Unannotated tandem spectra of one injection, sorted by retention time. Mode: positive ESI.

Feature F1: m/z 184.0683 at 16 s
60.087=39, 86.100=44, 91.059=108, 104.111=999, 112.044=48,
119.053=102, 123.047=50, 125.003=78, 136.081=63, 156.978=34,
184.069=65

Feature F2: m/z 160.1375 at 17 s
60.085=72, 68.987=54, 70.069=53, 83.054=125, 84.050=70,
86.019=55, 86.997=52, 101.014=75, 101.065=166, 103.028=140,
105.009=63, 115.028=97, 119.024=110, 121.038=180, 123.013=50,
123.036=54, 131.026=71, 133.038=246, 138.966=50, 151.050=135,
156.978=81, 160.137=999

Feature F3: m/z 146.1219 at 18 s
67.061=46, 84.049=404, 84.086=999, 85.088=37, 86.101=54,
87.047=68, 100.119=74, 102.060=33, 130.055=27, 146.119=102

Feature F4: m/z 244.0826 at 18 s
112.053=90, 121.081=94, 126.977=149, 135.004=102, 144.987=238,
153.014=181, 154.974=95, 162.998=999, 163.999=261, 164.995=271,
172.982=140, 181.007=95, 182.968=100, 190.992=738, 191.994=197,
192.990=259, 200.977=115, 202.974=124, 218.988=791, 219.988=261,
220.985=312, 244.084=86

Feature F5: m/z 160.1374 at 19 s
60.087=116, 83.053=132, 84.050=193, 85.017=161, 86.997=259,
101.012=91, 101.065=233, 103.028=556, 105.007=228, 113.012=92,
115.029=331, 119.021=123, 121.039=504, 122.039=120, 123.017=164,
131.023=178, 133.039=809, 138.970=91, 149.034=99, 151.049=363,
156.979=128, 160.138=999

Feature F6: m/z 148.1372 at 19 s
68.987=146, 84.049=736, 84.086=999, 85.033=61, 85.057=46,
85.089=116, 86.997=400, 87.049=71, 88.044=53, 96.993=72,
100.028=80, 101.010=34, 102.059=70, 105.007=528, 110.012=54,
118.037=37, 123.018=222, 128.024=182, 133.039=51, 146.034=84,
146.121=65, 148.137=427

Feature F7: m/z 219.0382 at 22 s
84.965=165, 101.013=561, 119.023=916, 126.977=157, 129.007=648,
131.022=250, 135.004=136, 137.034=335, 143.024=237, 144.987=185,
147.018=999, 149.016=139, 149.033=199, 153.014=162, 161.034=298,
162.998=844, 163.999=225, 164.994=264, 172.982=135, 173.034=148,
189.040=187, 190.993=335

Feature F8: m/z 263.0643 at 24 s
98.980=112, 101.012=100, 119.023=200, 122.075=999, 129.008=128,
131.023=165, 144.052=404, 145.038=155, 147.018=268, 154.972=122,
155.022=132, 161.035=117, 162.998=292, 171.019=98, 172.982=106,
173.033=228, 185.032=138, 190.993=754, 191.994=151, 192.991=157,
218.986=318, 229.047=105

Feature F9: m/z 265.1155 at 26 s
81.049=59, 98.980=104, 101.013=50, 119.023=120, 122.076=999,
129.007=64, 131.022=54, 136.065=70, 137.111=51, 144.052=361,
144.986=54, 147.017=106, 155.022=61, 161.034=58, 162.997=141,
164.996=51, 172.981=61, 173.032=83, 190.992=283, 191.994=77,
192.991=83, 218.988=193

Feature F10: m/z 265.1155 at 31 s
81.049=101, 84.086=95, 98.980=227, 122.075=999, 136.066=447,
137.112=540, 144.052=400, 147.018=193, 150.059=117, 153.043=95,
155.025=105, 161.034=111, 162.998=137, 166.075=142, 173.036=194,
190.992=223, 200.975=91, 218.987=316, 220.986=103, 221.168=388,
234.955=118, 246.091=105

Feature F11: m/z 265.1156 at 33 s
98.979=326, 116.990=135, 119.023=210, 122.075=999, 135.001=141,
136.065=595, 137.111=923, 138.114=149, 143.022=137, 144.052=517,
147.018=148, 155.022=116, 162.999=256, 164.003=113, 166.076=174,
173.033=203, 190.994=254, 218.987=429, 221.169=782, 222.171=142,
234.955=175, 246.090=140

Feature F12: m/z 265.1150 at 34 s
98.980=323, 101.014=170, 119.021=197, 122.075=999, 129.007=194,
131.023=150, 136.067=826, 137.111=544, 144.053=385, 147.017=169,
150.060=182, 152.062=191, 162.998=193, 166.078=145, 173.034=321,
190.993=260, 218.987=364, 220.986=142, 221.170=668, 222.171=154,
234.955=177, 246.091=158

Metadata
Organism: Mus musculus
Acquired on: impact
Preparation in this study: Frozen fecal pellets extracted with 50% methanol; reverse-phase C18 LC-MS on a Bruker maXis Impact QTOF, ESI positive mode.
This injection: latitude and longitude as deposited: 32.84 N, 117.26 W; health: Chagas disease (infected); method: LC-MS C18 positive ESI, maXis Impact; time: day 24 post-infection; treatment: Trypanosoma cruzi infection (CL+Luc); material: feces; infection phase: post; extract: 50% methanol
